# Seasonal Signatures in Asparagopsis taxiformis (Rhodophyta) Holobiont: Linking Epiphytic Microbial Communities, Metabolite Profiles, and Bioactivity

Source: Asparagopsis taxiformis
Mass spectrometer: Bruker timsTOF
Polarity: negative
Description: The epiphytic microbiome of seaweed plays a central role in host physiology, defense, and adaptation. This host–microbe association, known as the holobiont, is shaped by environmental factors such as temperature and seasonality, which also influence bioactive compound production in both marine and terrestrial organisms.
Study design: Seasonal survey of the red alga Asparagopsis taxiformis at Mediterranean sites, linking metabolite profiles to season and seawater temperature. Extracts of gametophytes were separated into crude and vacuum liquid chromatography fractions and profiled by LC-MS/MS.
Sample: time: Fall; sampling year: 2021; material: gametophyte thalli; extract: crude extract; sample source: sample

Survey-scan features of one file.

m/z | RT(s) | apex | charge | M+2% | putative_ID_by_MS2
228.897 | 28 | 2.0e4 | - | - |
218.789 | 28 | 1.9e4 | - | - |
260.741 | 28 | 1.7e4 | - | - |
260.944 | 28 | 1.7e4 | - | - |
220.787 | 28 | 1.6e4 | - | - |
516.839 | 28 | 1.6e4 | - | - |
518.837 | 28 | 1.5e4 | - | - |
258.946 | 28 | 1.5e4 | - | - |
305.023 | 28 | 1.3e4 | - | - |
366.644 | 28 | 1.3e4 | - | - |
148.904 | 28 | 1.3e4 | - | - |
302.705 | 28 | 1.2e4 | - | - |
342.691 | 28 | 1.2e4 | - | - |
300.707 | 28 | 1.2e4 | - | - |
296.687 | 28 | 1.2e4 | - | - |
238.786 | 28 | 1.2e4 | - | - |
146.906 | 28 | 1.2e4 | - | - |
294.689 | 28 | 1.1e4 | - | - |
378.728 | 28 | 9.9e3 | - | - |
216.791 | 28 | 9.3e3 | - | - |
364.647 | 28 | 8.3e3 | - | - |
106.981 | 28 | 8.2e3 | - | - |
209.004 | 28 | 8.0e3 | - | - |
296.807 | 28 | 7.8e3 | - | - |
368.643 | 28 | 7.6e3 | - | - |
376.729 | 28 | 7.6e3 | - | - |
324.928 | 28 | 7.4e3 | - | - |
325.023 | 28 | 7.3e3 | - | - |
323.024 | 28 | 7.2e3 | - | - |
156.991 | 28 | 6.0e3 | - | - |
277.006 | 28 | 3.9e3 | - | - |
333.019 | 30 | 2.6e5 | 1 | 94 |
436.925 | 30 | 1.9e5 | 1 | 49 |
124.991 | 30 | 1.9e5 | 1 | 5 |
434.927 | 30 | 1.1e5 | - | - |
172.941 | 30 | 9.5e4 | - | - |
138.875 | 30 | 9.4e4 | - | - |
272.944 | 30 | 9.2e4 | - | - |
270.946 | 30 | 8.9e4 | - | - |
154.931 | 30 | 7.6e4 | - | - |
136.877 | 30 | 6.8e4 | - | - |
289.070 | 30 | 6.0e4 | 1 | 34 |
156.928 | 30 | 5.2e4 | - | - |
163.896 | 30 | 4.8e4 | - | - |
224.878 | 30 | 4.5e4 | - | - |
318.741 | 30 | 4.2e4 | - | - |
165.894 | 30 | 4.1e4 | - | - |
392.975 | 30 | 4.1e4 | - | - |
298.941 | 30 | 3.9e4 | 1 | 98 |
222.880 | 30 | 3.6e4 | - | - |
320.739 | 30 | 3.5e4 | - | - |
691.025 | 30 | 3.3e4 | - | - |
390.977 | 30 | 3.1e4 | - | - |
304.805 | 30 | 2.9e4 | - | - |
198.799 | 30 | 2.9e4 | - | - |
538.832 | 30 | 2.8e4 | - | - |
420.779 | 30 | 2.5e4 | - | - |
418.781 | 30 | 2.4e4 | - | - |
306.802 | 30 | 2.2e4 | - | - |
140.873 | 30 | 2.2e4 | - | - |
103.004 | 30 | 1.9e4 | - | - |
689.027 | 30 | 1.8e4 | - | - |
256.840 | 30 | 1.8e4 | - | - |
124.007 | 30 | 1.7e4 | - | - |
693.023 | 30 | 1.7e4 | - | - |
210.008 | 30 | 1.7e4 | - | - |
200.797 | 30 | 1.5e4 | - | - |
260.835 | 30 | 1.5e4 | - | - |
298.806 | 30 | 1.4e4 | - | - |
196.801 | 30 | 1.4e4 | - | - |
160.964 | 30 | 1.3e4 | - | - |
198.884 | 30 | 1.3e4 | - | - |
302.807 | 30 | 1.3e4 | - | - |
240.836 | 30 | 1.2e4 | - | - |
394.972 | 30 | 1.1e4 | - | - |
152.039 | 30 | 1.0e4 | - | - |
282.946 | 30 | 1.0e4 | - | - |
196.886 | 30 | 9.8e3 | - | - |
536.837 | 30 | 9.8e3 | - | - |
158.949 | 30 | 9.8e3 | - | - |
110.976 | 30 | 9.4e3 | - | - |
204.912 | 30 | 9.3e3 | - | - |
202.898 | 30 | 9.2e3 | - | - |
284.944 | 30 | 9.0e3 | - | - |
158.925 | 30 | 8.6e3 | - | - |
416.783 | 30 | 8.5e3 | - | - |
296.962 | 30 | 8.3e3 | - | - |
422.777 | 30 | 8.3e3 | - | - |
640.739 | 30 | 8.1e3 | - | - |
298.959 | 30 | 7.4e3 | - | - |
400.652 | 30 | 7.3e3 | - | - |
300.803 | 30 | 7.3e3 | - | - |
132.927 | 30 | 6.6e3 | - | - |
200.880 | 30 | 6.1e3 | - | - |
402.649 | 30 | 5.9e3 | - | - |
348.754 | 30 | 5.5e3 | - | - |
280.796 | 30 | 5.4e3 | - | - |
346.738 | 30 | 5.3e3 | - | - |
280.931 | 30 | 5.2e3 | - | - |
147.981 | 30 | 5.2e3 | - | - |
304.932 | 30 | 5.1e3 | - | - |
178.892 | 30 | 5.1e3 | - | - |
162.964 | 30 | 5.0e3 | - | - |
344.743 | 30 | 4.8e3 | - | - |
138.023 | 30 | 4.6e3 | - | - |
185.008 | 30 | 4.1e3 | - | - |
302.934 | 30 | 4.1e3 | - | - |
104.975 | 30 | 4.0e3 | - | - |
172.843 | 32 | 3.8e6 | 1 | 48 |
170.845 | 32 | 1.9e6 | - | - |
218.831 | 32 | 1.0e6 | - | - |
216.833 | 32 | 8.4e5 | - | - |
220.829 | 32 | 5.7e5 | - | - |
214.835 | 32 | 4.2e5 | - | - |
128.893 | 32 | 1.9e5 | - | - |
262.821 | 32 | 1.4e5 | - | - |
130.891 | 32 | 4.5e4 | - | - |
228.833 | 32 | 2.7e4 | - | - |
242.834 | 32 | 2.4e4 | 1 | 63 |
322.808 | 32 | 2.1e4 | - | - |
283.029 | 32 | 1.7e4 | 1 | 16 |
356.988 | 32 | 1.7e4 | - | - |
417.087 | 32 | 1.6e4 | 1 | - |
126.936 | 32 | 1.5e4 | - | - |
354.990 | 32 | 1.5e4 | - | - |
230.831 | 32 | 1.4e4 | - | - |
310.808 | 32 | 1.0e4 | - | - |
507.193 | 32 | 8.8e3 | - | - |
300.833 | 32 | 8.3e3 | - | - |
378.751 | 32 | 7.7e3 | - | - |
346.779 | 32 | 7.2e3 | - | - |
344.781 | 32 | 7.2e3 | - | - |
436.992 | 32 | 6.6e3 | - | - |
182.993 | 32 | 6.6e3 | - | - |
438.990 | 32 | 6.5e3 | - | - |
118.911 | 32 | 6.3e3 | - | - |
499.089 | 32 | 6.3e3 | - | - |
302.833 | 32 | 5.6e3 | - | - |
282.929 | 32 | 5.3e3 | - | - |
302.788 | 32 | 5.2e3 | - | - |
458.896 | 32 | 5.1e3 | - | - |
381.005 | 32 | 4.8e3 | - | - |
130.087 | 32 | 4.4e3 | - | - |
140.919 | 32 | 4.3e3 | - | - |
348.737 | 32 | 4.0e3 | - | - |
344.831 | 32 | 4.0e3 | - | - |
335.084 | 33 | 4.4e4 | 1 | 18 |
334.726 | 33 | 3.4e4 | - | - |
332.728 | 33 | 3.2e4 | - | - |
222.929 | 33 | 2.7e4 | 1 | 11 |
220.931 | 33 | 2.4e4 | 1 | - |
176.981 | 33 | 1.3e4 | - | - |
364.940 | 33 | 1.0e4 | - | - |
208.912 | 33 | 8.8e3 | - | - |
362.942 | 33 | 8.6e3 | - | - |
321.068 | 33 | 7.9e3 | - | - |
477.097 | 33 | 6.1e3 | - | - |
200.823 | 33 | 5.8e3 | - | - |
120.909 | 33 | 5.4e3 | - | - |
180.918 | 33 | 5.1e3 | - | - |
178.920 | 33 | 4.6e3 | - | - |
142.917 | 33 | 4.6e3 | - | - |
403.071 | 33 | 4.5e3 | - | - |
170.978 | 33 | 4.5e3 | - | - |
311.040 | 33 | 4.4e3 | - | - |
269.013 | 33 | 4.1e3 | - | - |
201.026 | 35 | 3.5e5 | 1 | 15 |
187.010 | 35 | 5.9e4 | 1 | 16 |
343.037 | 35 | 3.8e4 | 1 | 32 |
159.015 | 35 | 3.1e4 | 1 | 15 |
143.020 | 35 | 2.9e4 | 1 | 15 |
329.022 | 35 | 1.4e4 | - | - |
301.027 | 35 | 1.0e4 | - | - |
298.686 | 35 | 6.5e3 | - | - |
172.994 | 35 | 6.4e3 | - | - |
236.908 | 35 | 4.5e3 | - | - |
320.932 | 35 | 4.3e3 | - | - |
303.025 | 35 | 4.1e3 | - | - |
315.006 | 35 | 4.1e3 | - | - |
228.813 | 37 | 4.4e4 | - | - |
230.811 | 37 | 4.4e4 | - | - |
157.036 | 37 | 1.9e4 | 1 | - |
200.838 | 37 | 7.5e3 | - | - |
359.015 | 37 | 7.3e3 | - | - |
318.932 | 37 | 6.6e3 | - | - |
144.999 | 37 | 5.4e3 | - | - |
287.011 | 37 | 5.3e3 | - | - |
129.004 | 37 | 5.2e3 | - | - |
380.714 | 39 | 1.4e5 | - | - |
217.003 | 39 | 5.4e4 | 1 | - |
202.987 | 39 | 1.0e4 | - | - |
174.992 | 39 | 1.0e4 | - | - |
344.674 | 39 | 6.6e3 | - | - |
346.927 | 39 | 6.5e3 | - | - |
342.675 | 39 | 6.2e3 | - | - |
126.905 | 45 | 6.6e5 | - | - |
392.661 | 45 | 6.5e3 | - | - |
140.952 | 45 | 6.3e3 | - | - |
168.946 | 47 | 6.4e5 | 1 | 66 |
276.799 | 47 | 8.6e4 | - | - |
111.930 | 47 | 8.2e3 | - | - |
390.663 | 47 | 8.1e3 | - | - |
109.933 | 48 | 1.3e4 | - | - |
142.949 | 48 | 4.4e3 | - | - |
388.663 | 48 | 4.2e3 | - | - |
214.894 | 50 | 4.7e4 | 1 | 26 |
212.896 | 50 | 3.3e4 | 1 | - |
271.844 | 50 | 4.1e3 | - | - |
258.843 | 53 | 1.4e4 | - | - |
260.842 | 53 | 7.3e3 | - | - |
256.845 | 53 | 6.7e3 | - | - |
438.650 | 58 | 2.9e4 | - | - |
436.649 | 58 | 8.7e3 | - | - |
440.645 | 59 | 1.1e4 | - | - |
188.905 | 67 | 1.2e4 | - | - |
226.830 | 70 | 1.2e4 | - | - |
563.554 | 86 | 7.2e3 | - | - |
158.918 | 88 | 2.4e4 | - | - |
160.915 | 92 | 2.4e4 | - | - |
162.912 | 93 | 8.2e3 | - | - |
146.949 | 139 | 6.8e3 | - | - |
252.752 | 150 | 3.9e3 | - | - |
176.936 | 174 | 6.6e3 | - | - |
194.876 | 219 | 1.0e4 | - | - |
196.873 | 220 | 5.5e3 | - | - |
192.879 | 222 | 7.7e3 | - | - |
242.820 | 250 | 5.6e3 | - | - |
238.826 | 251 | 3.2e4 | 1 | 71 |
236.828 | 251 | 1.6e4 | - | - |
508.589 | 272 | 4.2e3 | - | - |
282.776 | 273 | 4.5e4 | 1 | 88 |
280.778 | 273 | 1.7e4 | - | - |
286.771 | 273 | 1.5e4 | - | - |
116.893 | 273 | 1.2e4 | - | - |
114.895 | 273 | 8.8e3 | - | - |
156.067 | 296 | 4.5e3 | - | - |
452.630 | 298 | 4.1e3 | - | - |
430.828 | 300 | 7.3e3 | - | - |
328.723 | 308 | 2.0e4 | - | - |
158.845 | 308 | 1.0e4 | - | - |
160.843 | 309 | 2.0e4 | - | - |
326.725 | 309 | 1.6e4 | - | - |
324.727 | 309 | 5.3e3 | - | - |
330.721 | 312 | 1.1e4 | - | - |
162.841 | 312 | 1.0e4 | - | - |
360.744 | 312 | 8.3e3 | - | - |
358.747 | 312 | 7.8e3 | - | - |
362.742 | 312 | 4.1e3 | - | - |
404.694 | 317 | 4.4e4 | - | - |
402.697 | 317 | 3.1e4 | - | - |
406.692 | 317 | 2.7e4 | - | - |
408.689 | 317 | 9.5e3 | - | - |
400.698 | 317 | 8.6e3 | - | - |
322.770 | 317 | 5.2e3 | - | - |
324.768 | 317 | 4.2e3 | - | - |
500.580 | 318 | 4.7e3 | - | - |
506.574 | 318 | 4.4e3 | - | - |
502.578 | 319 | 9.3e3 | - | - |
504.577 | 319 | 9.2e3 | - | - |
448.644 | 323 | 2.2e5 | 1 | 78 |
446.646 | 323 | 1.2e5 | 1 | - |
452.639 | 323 | 6.2e4 | 1 | 16 |
444.648 | 323 | 2.9e4 | - | - |
239.078 | 323 | 1.9e4 | 1 | - |
368.718 | 323 | 1.6e4 | - | - |
366.720 | 323 | 1.2e4 | - | - |
370.715 | 323 | 9.0e3 | - | - |
364.722 | 323 | 4.2e3 | - | - |
540.543 | 324 | 4.4e3 | - | - |
538.545 | 324 | 4.1e3 | - | - |
418.199 | 325 | 6.0e4 | 1 | 4 |
440.181 | 325 | 5.8e3 | - | - |
157.123 | 329 | 5.3e3 | - | - |
293.176 | 330 | 1.0e5 | 1 | 2 | C17H25O4-
236.105 | 330 | 3.7e4 | 1 | - |
221.155 | 330 | 1.9e4 | 1 | - |
164.071 | 330 | 5.7e3 | - | - |
315.158 | 330 | 5.1e3 | - | - |
220.147 | 330 | 4.1e3 | - | - |
492.594 | 333 | 2.2e4 | - | - |
496.590 | 333 | 1.1e4 | - | - |
494.592 | 334 | 2.0e4 | - | - |
490.596 | 334 | 1.2e4 | - | - |
374.671 | 336 | 5.8e3 | - | - |
122.968 | 337 | 6.0e3 | - | - |
450.682 | 338 | 5.6e3 | - | - |
452.680 | 338 | 4.9e3 | - | - |
370.675 | 339 | 6.2e3 | - | - |
460.783 | 339 | 4.7e3 | - | - |
288.882 | 340 | 1.4e4 | - | - |
286.884 | 340 | 1.1e4 | - | - |
290.878 | 340 | 7.3e3 | - | - |
332.871 | 340 | 7.2e3 | - | - |
330.874 | 340 | 5.9e3 | - | - |
496.630 | 341 | 1.4e4 | - | - |
494.632 | 341 | 1.3e4 | - | - |
372.673 | 341 | 8.6e3 | - | - |
498.628 | 341 | 7.9e3 | - | - |
540.580 | 347 | 5.8e4 | 1 | 65 |
538.582 | 347 | 4.0e4 | - | - |
536.584 | 347 | 1.1e4 | - | - |
544.576 | 347 | 9.6e3 | - | - |
545.724 | 349 | 4.6e3 | - | - |
262.934 | 360 | 5.2e3 | - | - |
486.641 | 361 | 1.1e4 | - | - |
484.644 | 361 | 9.6e3 | - | - |
334.896 | 361 | 5.6e3 | - | - |
294.904 | 361 | 5.6e3 | - | - |
488.639 | 361 | 5.1e3 | - | - |
320.773 | 362 | 4.7e3 | - | - |
326.766 | 362 | 4.1e3 | - | - |
530.591 | 364 | 3.2e4 | - | - |
528.594 | 364 | 2.4e4 | - | - |
532.589 | 364 | 2.0e4 | - | - |
322.771 | 364 | 1.3e4 | - | - |
324.768 | 364 | 1.3e4 | - | - |
526.596 | 364 | 7.8e3 | - | - |
260.937 | 364 | 7.4e3 | - | - |
534.587 | 364 | 6.0e3 | - | - |
228.932 | 365 | 8.4e3 | - | - |
171.139 | 365 | 4.4e3 | - | - |
574.541 | 366 | 1.5e5 | 1 | 79 |
572.543 | 366 | 8.6e4 | 1 | - |
578.537 | 366 | 4.4e4 | 1 | 13 |
368.718 | 366 | 3.6e4 | - | - |
366.720 | 366 | 3.1e4 | - | - |
570.546 | 366 | 2.0e4 | - | - |
370.716 | 366 | 1.7e4 | - | - |
286.740 | 366 | 1.3e4 | - | - |
286.794 | 366 | 9.2e3 | - | - |
414.706 | 366 | 9.1e3 | - | - |
364.722 | 366 | 9.0e3 | - | - |
288.738 | 366 | 7.1e3 | - | - |
284.742 | 366 | 7.0e3 | - | - |
288.792 | 366 | 5.9e3 | - | - |
416.705 | 366 | 5.9e3 | - | - |
412.708 | 366 | 5.1e3 | - | - |
284.796 | 366 | 4.1e3 | - | - |
188.939 | 370 | 1.5e4 | - | - |
620.489 | 371 | 7.4e3 | - | - |
618.491 | 371 | 7.1e3 | - | - |
277.181 | 371 | 5.3e3 | - | - |
230.811 | 372 | 4.2e3 | - | - |
182.825 | 373 | 5.9e3 | - | - |
572.503 | 373 | 4.6e3 | - | - |
228.813 | 373 | 4.0e3 | - | - |
206.155 | 374 | 5.2e3 | - | - |
221.155 | 376 | 1.2e4 | - | - |
292.192 | 376 | 5.1e3 | - | - |
235.122 | 377 | 1.8e4 | 1 | - |
223.028 | 381 | 4.9e3 | - | - |
206.950 | 385 | 6.3e3 | - | - |
276.799 | 390 | 5.2e3 | - | - |
277.184 | 391 | 6.6e3 | - | - |
669.316 | 391 | 6.2e3 | - | - |
124.924 | 396 | 2.8e4 | - | - |
126.922 | 396 | 2.5e4 | - | - |
138.940 | 396 | 1.9e4 | - | - |
140.938 | 396 | 1.8e4 | - | - |
527.253 | 396 | 1.4e4 | 1 | - |
432.694 | 396 | 9.2e3 | - | - |
446.709 | 396 | 7.0e3 | - | - |
386.688 | 396 | 6.8e3 | - | - |
430.696 | 396 | 5.5e3 | - | - |
448.707 | 396 | 5.4e3 | - | - |
434.691 | 396 | 5.0e3 | - | - |
444.711 | 396 | 4.8e3 | - | - |
384.689 | 396 | 4.5e3 | - | - |
388.686 | 396 | 4.1e3 | - | - |
297.153 | 399 | 3.1e4 | 1 | - |
445.186 | 399 | 2.7e4 | 1 | - |
265.108 | 399 | 6.8e3 | - | - |
265.148 | 401 | 2.6e4 | 1 | - |
238.754 | 402 | 2.1e4 | - | - |
240.751 | 402 | 2.1e4 | - | - |
236.756 | 402 | 8.0e3 | - | - |
242.749 | 402 | 6.5e3 | - | - |
424.667 | 402 | 5.1e3 | - | - |
160.843 | 402 | 5.0e3 | - | - |
422.670 | 402 | 4.1e3 | - | - |
291.200 | 405 | 6.9e3 | - | - |
269.212 | 408 | 7.7e3 | - | - |
594.963 | 412 | 5.4e3 | - | - |
270.140 | 414 | 1.4e4 | 2 | - |
351.161 | 414 | 6.3e3 | - | - |
311.169 | 415 | 9.0e4 | 1 | 5 |
286.838 | 415 | 6.1e3 | - | - |
601.786 | 417 | 1.2e4 | - | - |
309.174 | 417 | 1.1e4 | - | - |
603.784 | 417 | 7.0e3 | - | - |
599.788 | 417 | 6.6e3 | - | - |
481.257 | 419 | 6.1e4 | 1 | - | LPG 16:1, C22H43O9P [M-H]-
503.239 | 419 | 5.1e3 | - | - |
555.284 | 420 | 4.7e5 | 1 | 8 |
577.266 | 420 | 3.0e4 | 1 | 9 |
599.248 | 420 | 1.3e4 | 1 | - |
750.904 | 420 | 7.7e3 | 1 | 35 |
305.215 | 420 | 5.7e3 | - | - |
639.240 | 420 | 5.6e3 | 1 | - |
637.287 | 420 | 4.2e3 | - | - |
